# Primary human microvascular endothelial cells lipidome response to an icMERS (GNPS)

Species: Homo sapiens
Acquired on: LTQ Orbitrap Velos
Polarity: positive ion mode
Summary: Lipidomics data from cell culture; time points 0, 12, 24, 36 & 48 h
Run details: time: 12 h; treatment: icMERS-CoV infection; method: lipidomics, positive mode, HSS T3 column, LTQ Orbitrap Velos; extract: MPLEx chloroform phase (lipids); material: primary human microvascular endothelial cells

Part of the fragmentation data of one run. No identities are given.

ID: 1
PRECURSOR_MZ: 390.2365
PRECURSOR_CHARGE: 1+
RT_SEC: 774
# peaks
223.116 | 4
306.223 | 100
307.142 | 17
362.249 | 5
372.290 | 1

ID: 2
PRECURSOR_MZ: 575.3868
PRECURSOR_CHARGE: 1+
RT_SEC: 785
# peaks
515.382 | 22
558.336 | 100
559.384 | 4
566.767 | 3

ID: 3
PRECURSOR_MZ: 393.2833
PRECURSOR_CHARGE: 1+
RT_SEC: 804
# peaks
119.085 | 4
149.059 | 8
263.180 | 8
271.133 | 3
271.168 | 4
275.082 | 7
290.182 | 4
291.185 | 5
307.184 | 15
308.193 | 33
309.199 | 100
333.238 | 19
337.023 | 4
375.246 | 55

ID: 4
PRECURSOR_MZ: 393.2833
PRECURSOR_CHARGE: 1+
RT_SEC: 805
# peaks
271.191 | 2
281.272 | 1
290.196 | 2
291.197 | 3
307.300 | 2
308.200 | 4
309.211 | 11
333.352 | 3
335.181 | 1
347.304 | 1
357.271 | 2
375.299 | 66
376.280 | 100

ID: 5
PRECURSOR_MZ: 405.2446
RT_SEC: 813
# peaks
135.066 | 2
151.122 | 1
155.117 | 4
169.133 | 23
170.141 | 88
219.123 | 3
220.108 | 2
247.117 | 1
247.168 | 1
274.166 | 1
291.193 | 13
303.180 | 100
321.191 | 9
375.250 | 60

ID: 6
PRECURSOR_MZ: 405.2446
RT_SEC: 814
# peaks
155.179 | 2
169.163 | 7
170.131 | 30
303.226 | 100
303.912 | 3
331.279 | 2
375.292 | 87
387.331 | 5

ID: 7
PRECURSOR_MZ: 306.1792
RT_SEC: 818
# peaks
91.053 | 4
92.057 | 2
212.236 | 4
213.240 | 8
214.244 | 1
222.123 | 8
223.107 | 5
306.180 | 100

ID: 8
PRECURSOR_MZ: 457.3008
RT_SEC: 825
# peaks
225.184 | 3
255.211 | 3
313.162 | 5
325.331 | 3
341.186 | 5
355.309 | 4
369.294 | 3
383.204 | 5
399.260 | 100
401.401 | 8
411.332 | 4
412.225 | 5
439.251 | 25
440.314 | 15

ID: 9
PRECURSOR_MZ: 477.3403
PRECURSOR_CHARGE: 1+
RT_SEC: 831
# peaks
365.298 | 2
377.808 | 2
390.251 | 100
403.246 | 2
417.355 | 3
419.294 | 5
431.328 | 2
432.456 | 3
441.205 | 2
442.282 | 2
445.306 | 2
459.340 | 19
460.283 | 7
468.521 | 1

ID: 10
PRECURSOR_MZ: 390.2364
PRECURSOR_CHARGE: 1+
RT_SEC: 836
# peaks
223.132 | 4
306.212 | 100
307.135 | 17
362.276 | 5
372.250 | 1

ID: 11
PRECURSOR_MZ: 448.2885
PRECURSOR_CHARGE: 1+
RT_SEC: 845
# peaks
141.137 | 3
142.150 | 1
289.225 | 1
290.165 | 2
308.216 | 2
342.175 | 2
385.252 | 1
390.242 | 100
390.894 | 2
403.301 | 3
413.366 | 2
430.269 | 7
431.270 | 8
439.820 | 3

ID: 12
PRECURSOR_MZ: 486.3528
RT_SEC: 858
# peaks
291.253 | 3
292.321 | 4
315.225 | 13
336.360 | 2
359.381 | 6
360.258 | 14
374.302 | 5
399.262 | 100
399.908 | 2
423.292 | 4
441.347 | 38
468.480 | 5
469.329 | 8
477.717 | 5

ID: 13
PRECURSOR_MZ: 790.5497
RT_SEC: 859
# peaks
133.085 | 13
177.112 | 4
227.200 | 100
255.231 | 2
271.226 | 2
352.281 | 1
605.548 | 26

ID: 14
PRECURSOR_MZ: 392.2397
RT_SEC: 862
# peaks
186.841 | 1
262.176 | 3
289.178 | 3
290.181 | 10
300.210 | 1
306.180 | 10
307.183 | 30
308.189 | 52
309.171 | 2
322.757 | 1
364.248 | 2
374.242 | 19
374.902 | 1
392.244 | 100

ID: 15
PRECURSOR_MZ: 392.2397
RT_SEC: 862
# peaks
171.175 | 1
224.227 | 1
262.206 | 3
289.233 | 6
290.180 | 15
306.200 | 8
307.202 | 22
308.198 | 63
309.178 | 10
364.308 | 4
374.267 | 100
375.294 | 4

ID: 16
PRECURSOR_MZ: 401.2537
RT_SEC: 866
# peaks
98.983 | 11
100.989 | 5
101.095 | 19
102.099 | 9
124.999 | 7
143.010 | 28
145.014 | 14
199.072 | 100
200.075 | 69
201.077 | 95
245.102 | 5
299.162 | 6
300.163 | 18
301.165 | 39

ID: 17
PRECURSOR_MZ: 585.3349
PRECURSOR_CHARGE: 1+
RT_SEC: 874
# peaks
123.141 | 2
159.055 | 4
216.086 | 71
242.112 | 3
298.159 | 10
324.125 | 3
331.268 | 4
371.224 | 100
397.202 | 3
416.278 | 2
453.401 | 6
538.370 | 10
567.390 | 3
568.428 | 7

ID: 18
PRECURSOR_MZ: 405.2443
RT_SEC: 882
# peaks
135.066 | 2
155.117 | 2
169.133 | 12
170.141 | 49
219.123 | 3
220.107 | 1
247.117 | 1
274.166 | 1
291.193 | 13
303.180 | 100
321.191 | 8
375.250 | 57

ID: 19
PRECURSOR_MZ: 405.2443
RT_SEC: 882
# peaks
169.187 | 4
170.160 | 15
303.220 | 100
331.375 | 2
375.275 | 80
376.025 | 2
387.348 | 4

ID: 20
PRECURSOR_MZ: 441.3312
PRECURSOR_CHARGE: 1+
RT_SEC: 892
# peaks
133.094 | 4
209.057 | 2
291.280 | 4
315.169 | 100
334.762 | 6
335.393 | 2
353.233 | 2
381.269 | 4
383.230 | 2
385.334 | 2
423.323 | 10
424.321 | 4
432.031 | 2
432.833 | 11

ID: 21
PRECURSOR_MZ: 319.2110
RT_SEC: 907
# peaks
123.125 | 2
149.099 | 5
151.052 | 5
165.190 | 2
179.065 | 3
191.155 | 2
197.162 | 16
207.069 | 20
217.141 | 3
219.195 | 2
263.099 | 100
273.224 | 2
301.208 | 30
302.206 | 2

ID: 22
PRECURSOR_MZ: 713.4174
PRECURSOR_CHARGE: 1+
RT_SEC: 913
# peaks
216.112 | 89
217.077 | 5
298.178 | 59
299.125 | 5
416.253 | 10
459.378 | 4
499.350 | 100
500.355 | 14
538.402 | 6
581.444 | 39
582.436 | 8
613.610 | 8
695.623 | 6
704.638 | 7

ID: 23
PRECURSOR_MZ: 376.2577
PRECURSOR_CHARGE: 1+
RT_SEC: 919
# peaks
259.245 | 9
260.326 | 5
274.246 | 14
275.285 | 18
291.214 | 15
292.253 | 31
293.268 | 21
302.351 | 13
316.263 | 7
318.342 | 8
319.286 | 8
341.192 | 13
358.311 | 100
359.243 | 40

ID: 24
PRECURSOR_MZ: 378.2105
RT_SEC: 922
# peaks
99.095 | 11
111.092 | 11
115.132 | 13
123.077 | 14
227.257 | 20
248.245 | 9
304.292 | 38
315.262 | 8
322.313 | 9
333.379 | 14
343.232 | 9
346.248 | 68
360.306 | 100
361.331 | 48

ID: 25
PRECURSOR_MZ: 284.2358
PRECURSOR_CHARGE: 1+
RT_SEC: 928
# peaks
123.140 | 5
137.140 | 6
138.170 | 4
141.137 | 5
206.133 | 5
210.231 | 5
227.150 | 4
228.276 | 5
238.196 | 4
239.266 | 8
248.228 | 26
256.271 | 17
266.271 | 100
267.235 | 24

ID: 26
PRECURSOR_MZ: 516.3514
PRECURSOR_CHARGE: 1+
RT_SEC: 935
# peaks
277.236 | 6
321.314 | 2
359.221 | 43
373.259 | 6
377.399 | 4
387.311 | 2
404.429 | 11
453.327 | 4
457.356 | 4
471.377 | 89
481.346 | 4
498.389 | 13
499.380 | 100
507.546 | 6

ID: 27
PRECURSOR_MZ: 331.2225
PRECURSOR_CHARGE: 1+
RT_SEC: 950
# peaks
149.187 | 3
203.139 | 2
209.128 | 4
229.283 | 2
233.161 | 2
247.243 | 3
261.149 | 100
262.212 | 4
271.295 | 4
275.141 | 4
285.275 | 3
289.231 | 2
303.283 | 6
313.267 | 15

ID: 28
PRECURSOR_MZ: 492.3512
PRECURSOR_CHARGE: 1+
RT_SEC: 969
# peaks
138.060 | 3
362.311 | 4
363.413 | 3
364.391 | 4
379.326 | 10
380.295 | 21
392.744 | 12
405.265 | 100
434.210 | 4
447.380 | 7
457.309 | 3
474.388 | 15
475.374 | 18
484.096 | 36

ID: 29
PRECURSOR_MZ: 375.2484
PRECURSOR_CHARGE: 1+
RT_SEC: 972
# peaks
256.220 | 5
259.155 | 32
274.175 | 75
275.236 | 5
291.222 | 100
292.257 | 8
293.175 | 6
315.236 | 9
317.269 | 26
318.214 | 20
319.154 | 6
331.315 | 7
357.295 | 28
358.282 | 9

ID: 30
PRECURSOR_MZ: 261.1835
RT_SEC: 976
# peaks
107.053 | 19
121.144 | 8
135.063 | 36
149.083 | 52
163.139 | 57
177.147 | 58
189.201 | 7
191.171 | 64
203.130 | 17
205.195 | 31
217.164 | 15
219.234 | 12
233.265 | 9
243.183 | 100

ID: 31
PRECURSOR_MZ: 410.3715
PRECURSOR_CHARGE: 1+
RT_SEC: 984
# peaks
250.163 | 5
284.195 | 7
288.289 | 5
289.217 | 6
307.301 | 4
324.231 | 5
349.721 | 7
351.409 | 4
352.385 | 36
354.138 | 5
365.333 | 10
366.320 | 4
392.300 | 100
393.364 | 43

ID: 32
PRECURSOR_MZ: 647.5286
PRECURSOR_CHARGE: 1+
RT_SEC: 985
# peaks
396.310 | 5
460.548 | 3
508.405 | 61
509.430 | 4
526.504 | 9
534.418 | 4
535.444 | 100
536.495 | 5
547.703 | 7
600.600 | 31
601.644 | 3
629.540 | 11
630.593 | 5
638.881 | 4

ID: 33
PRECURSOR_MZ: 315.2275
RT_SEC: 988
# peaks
117.091 | 71
133.059 | 22
149.085 | 17
165.081 | 20
177.182 | 16
193.181 | 15
203.206 | 14
209.112 | 28
231.239 | 19
245.073 | 19
259.125 | 26
287.314 | 15
297.220 | 100
298.335 | 47

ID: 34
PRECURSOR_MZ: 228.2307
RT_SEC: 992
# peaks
57.016 | 2
95.113 | 2
127.144 | 2
135.156 | 1
139.144 | 2
148.136 | 1
151.189 | 1
166.197 | 3
168.203 | 2
170.158 | 4
175.144 | 38
193.179 | 80
210.185 | 25
211.222 | 100

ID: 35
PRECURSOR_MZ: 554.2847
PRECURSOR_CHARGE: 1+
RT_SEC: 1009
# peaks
227.206 | 12
255.232 | 2
413.285 | 100
509.384 | 6
536.533 | 3
537.419 | 13

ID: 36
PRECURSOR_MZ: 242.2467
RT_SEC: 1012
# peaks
129.132 | 5
143.169 | 8
143.945 | 5
155.184 | 7
161.134 | 3
187.241 | 3
189.183 | 23
194.993 | 5
197.239 | 8
214.261 | 8
215.239 | 4
224.156 | 100
225.246 | 80
226.286 | 3

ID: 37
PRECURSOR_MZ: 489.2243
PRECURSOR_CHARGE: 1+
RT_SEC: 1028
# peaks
105.136 | 42
119.068 | 18
209.106 | 15
229.034 | 23
233.141 | 11
247.145 | 14
265.176 | 23
293.041 | 67
369.111 | 73
377.208 | 21
383.108 | 100
433.182 | 12
471.229 | 45
472.376 | 17

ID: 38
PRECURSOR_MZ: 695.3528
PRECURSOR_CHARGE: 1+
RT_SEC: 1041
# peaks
382.421 | 10
563.377 | 15
575.302 | 11
632.446 | 12
633.762 | 14
635.344 | 17
637.332 | 31
659.544 | 17
663.034 | 11
663.646 | 18
677.505 | 87
678.491 | 100
686.866 | 94
687.574 | 11

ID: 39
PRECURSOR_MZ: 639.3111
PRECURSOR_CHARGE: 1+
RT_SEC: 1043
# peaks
151.015 | 7
181.025 | 5
313.119 | 4
369.181 | 32
377.090 | 5
394.088 | 7
395.090 | 6
433.152 | 8
526.182 | 14
527.185 | 29
582.243 | 20
583.247 | 100
611.324 | 29
639.312 | 24

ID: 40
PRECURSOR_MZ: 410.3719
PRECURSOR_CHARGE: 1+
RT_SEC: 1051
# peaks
288.240 | 5
289.217 | 4
337.321 | 4
350.319 | 45
352.345 | 26
364.340 | 11
365.317 | 8
369.119 | 15
374.341 | 7
375.328 | 7
378.281 | 4
392.295 | 100
393.318 | 32
410.374 | 35

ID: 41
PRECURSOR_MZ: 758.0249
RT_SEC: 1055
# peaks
255.321 | 9
281.191 | 16
340.110 | 34
645.709 | 15
646.564 | 34
657.610 | 10
697.676 | 10
698.836 | 13
699.597 | 13
722.537 | 46
723.565 | 15
739.556 | 23
740.559 | 100
741.566 | 55

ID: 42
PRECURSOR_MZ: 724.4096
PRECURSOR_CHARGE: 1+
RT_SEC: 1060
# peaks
255.210 | 100
256.161 | 9
364.292 | 6
573.580 | 7
628.386 | 8
661.659 | 12
666.155 | 8
671.919 | 17
689.374 | 25
693.882 | 10
694.828 | 20
706.433 | 29
707.503 | 47
716.104 | 43

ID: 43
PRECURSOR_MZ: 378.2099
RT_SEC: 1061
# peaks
92.097 | 77
97.081 | 83
97.097 | 71
109.101 | 89
126.096 | 76
137.921 | 85
226.876 | 73
304.192 | 100
346.689 | 74
350.337 | 89
360.303 | 72

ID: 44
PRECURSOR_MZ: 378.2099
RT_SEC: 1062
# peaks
97.062 | 14
99.106 | 15
115.153 | 19
123.081 | 12
157.065 | 12
277.756 | 12
318.275 | 20
332.318 | 14
333.394 | 18
342.283 | 14
343.237 | 15
359.662 | 19
360.294 | 100
361.266 | 54

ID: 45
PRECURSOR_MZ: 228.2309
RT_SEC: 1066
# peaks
59.964 | 2
109.135 | 3
129.046 | 2
133.103 | 2
137.161 | 2
166.152 | 6
168.204 | 1
170.151 | 3
175.224 | 37
186.207 | 2
193.172 | 85
210.137 | 22
211.146 | 100
228.229 | 87

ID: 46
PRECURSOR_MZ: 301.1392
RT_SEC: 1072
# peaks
149.051 | 18
175.219 | 13
179.224 | 10
189.187 | 21
217.109 | 100
231.190 | 12
243.235 | 16
245.110 | 24
245.810 | 11
255.215 | 13
264.100 | 11
273.265 | 11
282.351 | 13
283.237 | 70

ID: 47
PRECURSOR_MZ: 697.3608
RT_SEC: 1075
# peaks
323.334 | 32
339.958 | 7
355.289 | 7
565.334 | 10
567.461 | 6
574.875 | 6
591.242 | 38
592.468 | 6
637.427 | 22
639.334 | 100
678.995 | 7
679.728 | 20
680.471 | 32
689.010 | 17

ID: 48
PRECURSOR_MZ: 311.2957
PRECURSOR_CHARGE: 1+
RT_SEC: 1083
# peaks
95.128 | 22
109.143 | 49
123.129 | 34
125.130 | 13
127.144 | 17
137.144 | 29
151.163 | 100
165.191 | 46
179.179 | 21
191.172 | 34
205.204 | 17
233.224 | 21
275.295 | 83
293.266 | 72

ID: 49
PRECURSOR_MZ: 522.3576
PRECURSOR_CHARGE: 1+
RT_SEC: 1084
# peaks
104.106 | 36
124.999 | 1
184.072 | 100
258.109 | 2
339.288 | 3
504.342 | 9
522.353 | 19

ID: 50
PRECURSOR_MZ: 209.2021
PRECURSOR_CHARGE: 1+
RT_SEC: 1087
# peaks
68.963 | 2
113.135 | 1
121.122 | 4
125.144 | 3
127.062 | 1
135.147 | 7
139.154 | 13
149.025 | 82
151.171 | 4
163.201 | 6
167.075 | 39
173.186 | 3
183.002 | 1
191.143 | 100

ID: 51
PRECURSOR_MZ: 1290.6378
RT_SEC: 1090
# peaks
614.587 | 53
621.284 | 57
706.444 | 57
763.437 | 88
943.628 | 50
969.805 | 72
1075.109 | 75
1133.058 | 77
1149.637 | 45
1156.050 | 56
1184.008 | 44
1205.847 | 100
1279.055 | 52
1281.698 | 53

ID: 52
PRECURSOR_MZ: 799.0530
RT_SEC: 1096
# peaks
255.172 | 53
256.159 | 20
283.193 | 16
659.256 | 100
687.542 | 12
739.647 | 23
741.600 | 16
753.622 | 15
754.598 | 16
763.497 | 24
764.591 | 11
780.624 | 14
781.532 | 64
782.443 | 28

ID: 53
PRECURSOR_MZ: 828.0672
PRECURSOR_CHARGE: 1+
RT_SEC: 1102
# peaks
199.120 | 2
255.261 | 7
269.295 | 3
339.952 | 40
453.999 | 100
635.398 | 9
643.606 | 3
741.548 | 8
759.581 | 10
793.619 | 2
809.593 | 10
810.959 | 62
811.635 | 17
819.425 | 9

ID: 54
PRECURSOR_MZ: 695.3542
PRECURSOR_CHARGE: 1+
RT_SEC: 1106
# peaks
171.135 | 5
227.166 | 6
283.268 | 8
309.358 | 6
633.636 | 6
637.448 | 19
639.411 | 6
649.463 | 9
662.906 | 6
665.493 | 5
677.687 | 42
678.565 | 20
686.430 | 100
687.090 | 36

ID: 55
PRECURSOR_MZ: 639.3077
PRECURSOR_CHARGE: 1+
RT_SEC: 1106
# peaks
337.022 | 3
338.026 | 3
369.181 | 11
393.085 | 4
394.088 | 8
395.090 | 7
433.152 | 2
471.122 | 3
526.181 | 14
527.184 | 31
582.243 | 22
583.246 | 100
611.323 | 9
639.311 | 19

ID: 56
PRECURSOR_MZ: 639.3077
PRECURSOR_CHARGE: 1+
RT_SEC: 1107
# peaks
369.199 | 2
526.233 | 1
527.284 | 3
581.559 | 2
582.396 | 22
583.296 | 100
611.358 | 16
621.487 | 1
622.550 | 1

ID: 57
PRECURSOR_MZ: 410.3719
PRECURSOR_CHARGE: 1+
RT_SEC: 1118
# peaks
130.076 | 26
210.135 | 28
211.234 | 16
228.220 | 10
350.356 | 8
351.227 | 9
352.321 | 54
354.275 | 8
365.391 | 12
369.144 | 16
374.455 | 11
382.337 | 8
392.355 | 100
393.348 | 55

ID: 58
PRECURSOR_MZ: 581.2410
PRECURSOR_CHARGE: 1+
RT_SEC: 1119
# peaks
147.116 | 4
189.163 | 1
239.046 | 6
295.108 | 3
337.022 | 27
393.085 | 42
413.051 | 1
469.116 | 22
525.178 | 100
526.181 | 1
581.240 | 100

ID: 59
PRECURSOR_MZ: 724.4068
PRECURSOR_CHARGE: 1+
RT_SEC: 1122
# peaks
184.125 | 11
364.177 | 22
441.306 | 14
480.729 | 12
638.410 | 19
661.312 | 35
666.449 | 30
688.483 | 11
689.519 | 46
694.961 | 40
698.693 | 12
706.478 | 100
707.489 | 53
715.865 | 27

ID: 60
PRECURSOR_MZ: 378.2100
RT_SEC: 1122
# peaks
98.116 | 47
113.893 | 53
115.074 | 56
136.069 | 56
137.959 | 44
163.129 | 46
239.285 | 50
332.189 | 49
332.972 | 48
360.293 | 100
